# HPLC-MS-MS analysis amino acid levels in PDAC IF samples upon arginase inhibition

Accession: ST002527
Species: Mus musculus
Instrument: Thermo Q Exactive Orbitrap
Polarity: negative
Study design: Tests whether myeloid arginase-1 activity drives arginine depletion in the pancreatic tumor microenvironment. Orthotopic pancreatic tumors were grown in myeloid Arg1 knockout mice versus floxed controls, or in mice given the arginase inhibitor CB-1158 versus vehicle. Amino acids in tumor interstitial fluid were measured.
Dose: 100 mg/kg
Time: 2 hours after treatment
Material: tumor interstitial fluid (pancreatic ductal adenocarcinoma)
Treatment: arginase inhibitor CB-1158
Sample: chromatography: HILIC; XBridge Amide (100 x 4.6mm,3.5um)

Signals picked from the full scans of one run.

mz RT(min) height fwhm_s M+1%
69.8099 3.57 3.4e5 11 -
385.2365 3.57 3.0e5 15 -
126.9052 3.57 2.8e5 195 -
216.0560 3.57 1.3e5 7 -
63.8097 3.59 4.7e5 11 -
315.2094 3.59 4.2e5 11 -
171.1028 3.59 3.7e5 20 -
431.2204 3.59 3.2e5 7 -
110.8990 3.59 2.6e5 14 -
322.2394 3.59 2.3e5 10 -
286.2024 3.59 1.8e5 15 -
236.0963 3.59 1.6e5 8 -
265.2167 3.59 1.6e5 10 -
362.9995 3.59 1.6e5 8 -
80.3727 3.59 1.4e5 10 -
85.0047 3.59 1.3e5 14 -
361.2237 3.59 1.3e5 8 -
192.0668 3.59 1.2e5 14 -
60.0196 3.59 1.2e5 13 -
66.7087 3.59 8.9e4 7 -
223.0825 3.59 8.7e4 57 -
337.2367 3.62 8.9e5 14 15
267.1142 3.62 6.7e5 10 -
361.2361 3.62 6.0e5 14 -
351.2208 3.62 5.8e5 14 -
275.2016 3.62 5.1e5 13 -
299.2019 3.62 3.5e5 11 -
153.1034 3.62 3.2e5 11 -
108.9019 3.62 3.2e5 12 -
401.2114 3.62 3.2e5 15 -
351.1946 3.62 2.9e5 10 -
279.0624 3.62 2.3e5 11 -
157.0871 3.62 1.9e5 13 -
235.1376 3.62 1.5e5 8 -
279.4010 3.62 1.5e5 14 -
429.1938 3.62 1.4e5 7 -
237.0807 3.62 1.3e5 6 -
118.0299 3.62 1.2e5 200 -
134.8652 3.62 1.1e5 13 -
255.2446 3.64 9.3e5 14 -
345.2439 3.64 8.6e5 11 23
165.0410 3.64 7.8e5 11 -
489.2125 3.64 4.3e5 13 24
239.2015 3.64 3.8e5 14 -
346.2601 3.64 3.6e5 8 -
355.3225 3.64 3.1e5 8 -
181.0542 3.64 3.1e5 10 -
313.2386 3.64 2.7e5 10 -
383.2367 3.64 2.6e5 7 -
298.2386 3.64 2.3e5 13 -
162.0562 3.64 2.3e5 13 -
167.0383 3.64 2.2e5 7 -
459.1663 3.64 1.8e5 8 -
435.1232 3.64 1.7e5 6 -
349.2054 3.64 1.6e5 8 -
399.2225 3.64 1.6e5 10 -
149.0608 3.64 1.4e5 13 -
255.1834 3.64 1.3e5 13 -
239.0776 3.64 1.2e5 17 -
173.0045 3.64 9.2e4 8 -
307.2039 3.66 1.7e5 7 -
381.2023 3.66 1.7e5 6 -
375.1955 3.66 1.4e5 6 -
132.9003 3.66 1.2e5 6 -
287.2230 3.66 1.2e5 7 -
304.2129 3.66 1.1e5 11 -
82.0302 3.66 8.6e4 163 -
136.8917 3.69 8.4e5 10 -
407.0075 3.69 6.4e5 7 -
323.2593 3.69 6.1e5 10 24
135.8949 3.69 3.3e5 8 -
188.0025 3.69 2.4e5 14 -
136.0405 3.69 2.4e5 16 -
444.1624 3.69 2.2e5 6 -
333.1925 3.69 2.0e5 10 -
461.1811 3.69 1.7e5 9 -
193.0871 3.69 1.6e5 14 -
164.0719 3.69 1.5e5 47 -
280.1692 3.69 1.4e5 8 -
290.1972 3.69 1.3e5 13 -
433.2295 3.69 1.2e5 7 -
309.2040 3.69 1.1e5 6 -
299.0262 3.69 1.1e5 7 -
283.2284 3.69 8.2e4 19 -
157.9011 3.71 7.7e5 4 -
430.0140 3.71 7.6e5 6 -
265.0752 3.71 5.7e5 25 -
213.1862 3.71 5.1e5 9 18
247.1702 3.71 4.7e5 10 20
431.0511 3.71 3.2e5 10 -
344.1545 3.71 2.4e5 9 -
325.2744 3.71 1.7e5 7 -
170.0283 3.71 1.4e5 11 -
178.8807 3.71 1.3e5 4 -
237.1860 3.71 1.0e5 10 -
285.2441 3.71 7.1e4 12 -
317.2131 3.73 4.6e5 10 -
135.0453 3.73 4.5e5 23 -
307.2281 3.73 3.4e5 7 -
155.0715 3.73 2.6e5 14 -
